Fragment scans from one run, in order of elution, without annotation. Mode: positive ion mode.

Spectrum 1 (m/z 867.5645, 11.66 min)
158.9650 = 16%
228.1476 = 27%
230.0778 = 16%
299.1424 = 26%
300.1601 = 15%
315.1390 = 14%
343.1709 = 35%
343.2263 = 13%
344.1745 = 22%
359.2116 = 19%
387.2502 = 14%
592.2679 = 17%
593.2742 = 12%
752.4828 = 24%
754.4858 = 14%
863.6209 = 13%
865.6213 = 16%
867.5611 = 100%

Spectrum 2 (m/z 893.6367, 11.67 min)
299.1628 = 4%
349.2648 = 4%
366.9134 = 4%
441.2890 = 5%
477.8375 = 5%
488.9373 = 4%
495.5553 = 5%
496.5617 = 4%
507.4452 = 5%
749.5410 = 6%
808.0208 = 4%
863.5301 = 4%
889.0723 = 8%
889.6252 = 6%
890.5341 = 10%
890.6122 = 5%
891.6485 = 7%
893.6351 = 100%

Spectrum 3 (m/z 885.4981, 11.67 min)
153.0507 = 2%
237.2229 = 3%
312.2621 = 3%
494.5622 = 6%
495.2957 = 15%
495.5762 = 3%
496.2944 = 6%
547.2460 = 2%
623.5341 = 2%
749.5165 = 100%
750.5218 = 42%
751.5268 = 12%
753.5357 = 2%
853.5884 = 2%
881.6280 = 6%
881.7002 = 4%
882.6878 = 3%
883.6674 = 3%

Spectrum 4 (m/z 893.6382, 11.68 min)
226.1793 = 5%
226.9538 = 4%
235.1247 = 8%
420.8712 = 4%
437.1974 = 5%
463.3543 = 4%
473.3110 = 4%
495.5738 = 7%
539.2451 = 5%
577.3541 = 5%
587.3812 = 5%
728.0043 = 5%
765.5461 = 4%
851.5833 = 4%
889.6273 = 6%
890.6357 = 7%
891.6669 = 6%
893.6336 = 100%

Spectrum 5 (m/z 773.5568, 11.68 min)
158.9635 = 11%
211.0925 = 5%
226.9535 = 10%
265.1850 = 5%
311.2523 = 6%
314.7319 = 5%
323.0902 = 5%
362.9330 = 6%
371.1144 = 5%
403.1957 = 6%
430.9073 = 8%
493.2809 = 4%
498.9036 = 6%
636.4207 = 5%
638.4097 = 6%
660.4283 = 5%
764.0602 = 4%
773.5547 = 100%

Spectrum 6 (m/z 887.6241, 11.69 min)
230.9932 = 3%
255.8100 = 3%
443.1887 = 3%
494.5667 = 7%
495.2937 = 15%
495.5685 = 5%
496.2944 = 5%
512.3069 = 3%
549.2540 = 4%
661.3235 = 3%
749.5190 = 100%
750.5212 = 53%
751.5234 = 15%
752.5118 = 4%
839.4700 = 3%
883.7810 = 4%
884.6002 = 4%
887.6219 = 26%

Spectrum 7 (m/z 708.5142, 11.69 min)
226.9508 = 8%
383.1396 = 10%
439.2024 = 16%
440.1956 = 8%
495.2661 = 100%
496.2672 = 48%
497.2746 = 12%
551.3289 = 59%
552.3304 = 33%
607.3911 = 20%
608.3325 = 8%
608.4048 = 10%
663.4538 = 96%
664.4575 = 39%
665.4619 = 11%
705.4669 = 13%
705.5342 = 14%
708.5155 = 83%

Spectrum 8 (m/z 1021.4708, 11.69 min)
207.0212 = 8%
226.9521 = 27%
353.2740 = 10%
495.2933 = 12%
496.2949 = 17%
517.2719 = 9%
535.2792 = 8%
679.4185 = 8%
749.5138 = 100%
750.5208 = 67%
751.5262 = 20%
767.4468 = 9%
771.5002 = 8%
840.4879 = 10%
907.4534 = 9%
918.6920 = 8%
975.4656 = 24%
976.4608 = 8%

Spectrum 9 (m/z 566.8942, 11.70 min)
90.9771 = 8%
109.0988 = 8%
123.1206 = 8%
137.1308 = 8%
149.1321 = 8%
158.9640 = 26%
226.9522 = 54%
228.2040 = 9%
294.9387 = 12%
311.2578 = 100%
312.2569 = 15%
362.9263 = 18%
372.1579 = 8%
430.9138 = 20%
439.1510 = 8%
547.4705 = 11%
548.4815 = 22%
549.4872 = 9%

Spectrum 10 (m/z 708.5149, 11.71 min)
226.9534 = 5%
363.1632 = 5%
383.1412 = 7%
439.2073 = 35%
440.2028 = 11%
495.2679 = 100%
496.2719 = 29%
497.2773 = 11%
551.3275 = 63%
552.3350 = 20%
553.3442 = 6%
607.3907 = 24%
608.3903 = 14%
663.4545 = 88%
664.4579 = 41%
665.4628 = 12%
704.5056 = 5%
708.5109 = 83%

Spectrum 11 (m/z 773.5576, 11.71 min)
158.9638 = 17%
214.1396 = 9%
226.9510 = 50%
345.1899 = 8%
430.9174 = 20%
430.9583 = 9%
441.7746 = 9%
498.9023 = 21%
517.3513 = 9%
566.8862 = 11%
633.4426 = 9%
634.8743 = 12%
666.3853 = 9%
705.4016 = 9%
770.5209 = 12%
771.4985 = 22%
771.6326 = 15%
773.5576 = 100%

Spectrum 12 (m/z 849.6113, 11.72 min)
116.0811 = 4%
183.0920 = 4%
185.1116 = 4%
189.1295 = 5%
226.9525 = 12%
422.8870 = 6%
533.3607 = 5%
575.4917 = 4%
644.4401 = 7%
650.4438 = 5%
740.4886 = 5%
779.5104 = 5%
780.3969 = 4%
833.9131 = 5%
845.6102 = 19%
846.5970 = 7%
847.6566 = 10%
849.6098 = 100%

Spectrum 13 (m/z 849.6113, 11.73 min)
158.9613 = 7%
189.1437 = 10%
191.1553 = 9%
212.9647 = 4%
218.9243 = 4%
226.9498 = 11%
227.2103 = 4%
419.3218 = 5%
573.4978 = 4%
645.4373 = 4%
648.4377 = 4%
650.4492 = 4%
785.4526 = 4%
827.8841 = 4%
845.5979 = 6%
845.6548 = 6%
846.1113 = 5%
849.6091 = 100%

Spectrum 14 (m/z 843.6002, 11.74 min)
123.8748 = 5%
149.0788 = 6%
180.1206 = 6%
181.0940 = 5%
247.1982 = 5%
255.2343 = 5%
269.2516 = 5%
281.0619 = 5%
285.8765 = 5%
352.8969 = 5%
444.3002 = 5%
567.9055 = 6%
637.4282 = 7%
685.4289 = 8%
750.5131 = 5%
778.6132 = 5%
839.6752 = 5%
843.5952 = 100%

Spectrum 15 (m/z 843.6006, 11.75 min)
144.9333 = 10%
161.9858 = 10%
177.1465 = 12%
180.0746 = 8%
180.1628 = 8%
185.1173 = 9%
187.1227 = 8%
226.9499 = 12%
407.9440 = 9%
510.3469 = 9%
607.9929 = 8%
637.4354 = 9%
644.4240 = 12%
728.0032 = 10%
775.5318 = 13%
776.5416 = 10%
841.5441 = 9%
843.5930 = 100%

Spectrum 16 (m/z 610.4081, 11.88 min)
200.9575 = 18%
226.9481 = 17%
290.2504 = 14%
388.0804 = 11%
404.9190 = 13%
419.0000 = 12%
472.9154 = 14%
500.9442 = 11%
511.4626 = 12%
526.4846 = 12%
554.5610 = 11%
576.4003 = 13%
592.4232 = 16%
593.4409 = 11%
602.1061 = 14%
607.4867 = 18%
608.6551 = 12%
610.4100 = 100%

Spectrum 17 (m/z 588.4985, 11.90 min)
135.1178 = 2%
158.9585 = 3%
159.9662 = 2%
206.9410 = 3%
226.9479 = 3%
245.0686 = 3%
261.2172 = 2%
467.3767 = 2%
476.2899 = 2%
537.0012 = 3%
549.8370 = 2%
553.8726 = 2%
569.9045 = 2%
571.4691 = 3%
577.4688 = 2%
584.1542 = 3%
586.4507 = 4%
588.4948 = 100%

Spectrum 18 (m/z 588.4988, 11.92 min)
217.0495 = 3%
226.8922 = 3%
226.9530 = 5%
243.9453 = 3%
284.3170 = 3%
318.9294 = 3%
388.8651 = 3%
398.8400 = 3%
453.8893 = 3%
531.9315 = 3%
533.2817 = 3%
553.8608 = 3%
557.8406 = 3%
560.5370 = 3%
585.5155 = 3%
585.9401 = 3%
586.8074 = 3%
588.4956 = 100%

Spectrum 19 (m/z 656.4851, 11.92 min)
118.1224 = 6%
158.9660 = 6%
208.9469 = 7%
226.9502 = 8%
329.2502 = 8%
378.4108 = 6%
379.3326 = 6%
397.1091 = 6%
407.3741 = 7%
423.4307 = 6%
488.8667 = 6%
521.1499 = 6%
546.3662 = 7%
588.4944 = 100%
589.4974 = 30%
590.5051 = 7%
610.4821 = 9%
654.3945 = 7%

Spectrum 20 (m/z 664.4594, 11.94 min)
79.8915 = 10%
158.9622 = 12%
226.9495 = 36%
226.9844 = 9%
294.9335 = 11%
362.9266 = 24%
430.9135 = 25%
439.2028 = 12%
496.2588 = 9%
498.9099 = 9%
530.9816 = 11%
634.8745 = 9%
660.4268 = 16%
661.2209 = 9%
661.4391 = 22%
662.4521 = 29%
662.7416 = 9%
664.4545 = 100%

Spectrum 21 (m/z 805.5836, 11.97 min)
132.8302 = 5%
146.1181 = 100%
148.1152 = 5%
158.9615 = 13%
173.1564 = 5%
226.9516 = 27%
316.0494 = 6%
362.9300 = 9%
434.8817 = 5%
498.9030 = 12%
549.1733 = 6%
604.8658 = 6%
611.4320 = 5%
711.4687 = 5%
720.8788 = 5%
771.8467 = 5%
803.3545 = 13%
805.5791 = 92%

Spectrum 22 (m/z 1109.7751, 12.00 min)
158.9581 = 10%
201.9243 = 7%
226.9517 = 25%
294.9329 = 7%
362.9228 = 19%
430.9153 = 14%
482.7598 = 7%
498.9017 = 12%
566.8918 = 8%
572.3760 = 7%
632.4207 = 7%
634.4318 = 8%
770.8851 = 7%
811.9543 = 7%
838.8362 = 7%
906.8152 = 8%
974.8007 = 19%
1109.7677 = 100%

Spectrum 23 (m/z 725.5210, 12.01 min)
430.9070 = 3%
588.4923 = 3%
589.5056 = 2%
658.4451 = 4%
659.4597 = 3%
685.4343 = 100%
686.1699 = 2%
686.4370 = 61%
687.4413 = 14%
725.5121 = 11%

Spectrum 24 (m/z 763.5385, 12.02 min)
158.9618 = 12%
216.9270 = 12%
226.9528 = 35%
430.9110 = 12%
495.2977 = 17%
509.2948 = 12%
520.2090 = 11%
555.8387 = 10%
556.8569 = 12%
561.3954 = 13%
594.8838 = 10%
624.8545 = 14%
727.9993 = 13%
728.5105 = 18%
756.8253 = 10%
760.8221 = 12%
761.5436 = 11%
763.5319 = 100%

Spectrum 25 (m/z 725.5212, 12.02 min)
226.9483 = 3%
588.4964 = 11%
589.5005 = 7%
658.4422 = 4%
659.4542 = 2%
685.4346 = 100%
686.4371 = 41%
687.4401 = 15%
688.4478 = 3%
725.5194 = 10%

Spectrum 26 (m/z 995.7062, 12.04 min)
158.9658 = 6%
226.9513 = 24%
310.1862 = 8%
362.9245 = 13%
378.9130 = 6%
389.8919 = 6%
430.9106 = 24%
431.4066 = 6%
498.9019 = 6%
566.8665 = 6%
592.8051 = 6%
634.8879 = 6%
949.5181 = 6%
991.9369 = 6%
992.6641 = 7%
992.7448 = 7%
993.7117 = 10%
995.6984 = 100%

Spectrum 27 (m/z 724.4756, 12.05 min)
419.3892 = 2%
588.4950 = 22%
589.5021 = 8%
590.5069 = 3%
658.4470 = 3%
668.4591 = 2%
685.4338 = 100%
686.4371 = 46%
687.4396 = 10%
721.4650 = 4%
721.5740 = 2%

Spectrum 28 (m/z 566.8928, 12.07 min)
121.1279 = 10%
158.9633 = 57%
226.9498 = 77%
264.2672 = 42%
266.2485 = 9%
282.2805 = 18%
282.3202 = 11%
294.9357 = 27%
311.2670 = 13%
362.9258 = 100%
430.9114 = 48%
432.9113 = 10%
518.4953 = 11%
530.4907 = 15%
531.4916 = 11%
548.4998 = 42%
549.5043 = 10%
550.5269 = 13%

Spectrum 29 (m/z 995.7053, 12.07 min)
226.9505 = 77%
228.9618 = 12%
244.9218 = 9%
284.2662 = 10%
288.9287 = 9%
330.2506 = 9%
362.9300 = 13%
430.9124 = 47%
436.8762 = 11%
544.9149 = 9%
588.5013 = 10%
646.4990 = 9%
658.4319 = 9%
686.4326 = 10%
991.8479 = 9%
992.7133 = 11%
993.6508 = 16%
995.6965 = 100%

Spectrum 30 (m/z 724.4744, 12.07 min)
184.9809 = 2%
226.9520 = 2%
536.5347 = 2%
588.4933 = 10%
589.5007 = 3%
658.4562 = 5%
659.4482 = 4%
685.4355 = 100%
686.4379 = 46%
687.4367 = 6%
721.4722 = 4%
722.4748 = 3%

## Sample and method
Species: Cyanobacteria
Acquired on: maXis
Study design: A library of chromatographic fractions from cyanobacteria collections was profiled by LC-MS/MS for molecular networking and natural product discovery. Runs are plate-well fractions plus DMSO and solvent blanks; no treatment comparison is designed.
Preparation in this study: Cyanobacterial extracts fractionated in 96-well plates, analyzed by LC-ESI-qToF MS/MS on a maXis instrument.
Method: LC-ESI-qToF MS/MS, maXis
Title: Cyanobacteria
Accession: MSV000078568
